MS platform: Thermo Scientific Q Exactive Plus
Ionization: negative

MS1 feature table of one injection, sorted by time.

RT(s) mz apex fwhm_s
744 637.156 2.7e5 3
744 661.117 2.2e5 3
744 486.094 1.0e5 3
744 429.232 9.8e4 2
745 479.302 2.3e5 3
745 559.331 2.2e5 5
745 465.322 1.6e5 6
745 681.182 1.1e5 2
745 725.208 1.1e5 2
745 695.162 9.2e4 3
745 487.343 7.2e5 3
745 481.354 2.9e5 7
745 257.176 2.8e5 3
745 1079.419 1.3e5 3
745 1123.447 1.3e5 2
745 589.255 1.0e5 3
745 1167.471 8.8e4 4
745 555.334 8.5e4 7
746 443.089 1.0e6 3
746 727.188 5.1e5 3
746 506.084 4.4e5 3
746 771.237 3.3e5 3
746 815.264 2.8e5 3
746 411.215 2.5e5 4
746 947.356 2.0e5 2
746 991.384 2.0e5 2
746 1035.412 1.9e5 3
746 700.153 1.9e5 3
746 722.173 1.9e5 3
746 528.105 1.8e5 3
746 511.274 1.5e5 4
746 435.275 1.5e5 3
746 495.279 1.3e5 10
746 463.307 1.1e5 4
746 385.260 1.0e5 4
746 508.338 8.3e4 9
747 859.316 2.7e5 3
747 903.345 2.3e5 3
747 520.365 1.4e5 4
747 327.181 1.1e5 6
747 651.135 1.0e5 3
747 305.176 7.4e5 3
747 351.182 4.1e5 3
747 513.290 3.2e5 4
747 439.307 2.5e5 3
747 191.108 2.1e5 4
747 233.104 1.2e5 3
747 373.163 9.4e4 3
747 313.214 9.1e4 3
748 417.096 8.8e5 3
748 567.300 4.6e5 3
748 343.213 2.3e5 4
748 507.333 2.2e5 9
748 449.328 2.0e5 4
748 799.654 1.3e5 4
748 367.159 1.1e5 4
748 499.237 9.8e4 3
749 481.318 3.1e5 4
749 513.326 2.2e5 4
749 481.263 1.7e5 4
749 287.223 1.2e5 5
749 487.237 1.1e5 2
750 213.092 4.3e5 2
750 433.260 2.0e5 4
750 554.349 1.2e5 3
751 349.239 3.7e5 3
751 395.244 2.2e5 3
752 447.312 8.0e5 3
752 345.211 6.3e5 2
752 457.257 5.1e5 2
752 551.305 5.0e5 5
752 493.317 4.6e5 6
752 362.292 3.3e5 3
752 327.088 2.7e5 3
752 474.286 2.3e5 2
752 535.200 1.7e5 5
752 465.232 1.3e5 5
753 511.309 1.5e5 10
753 315.254 1.1e5 4
753 540.337 1.0e5 3
753 309.171 8.1e4 3
753 479.247 6.5e5 4
753 101.981 5.6e5 11
753 495.279 1.5e5 7
753 421.091 1.2e5 3
753 507.296 1.0e5 3
754 501.322 1.7e5 5
754 547.328 1.3e5 5
754 207.919 9.0e4 12
754 447.083 2.1e5 3
754 570.355 9.8e4 2
754 533.310 9.6e4 4
755 443.089 7.9e5 5
755 507.101 6.8e5 3
755 481.353 5.8e5 3
755 499.310 4.3e5 6
755 511.096 3.0e5 3
755 570.096 2.5e5 3
755 605.313 1.1e5 3
755 509.258 1.0e5 3
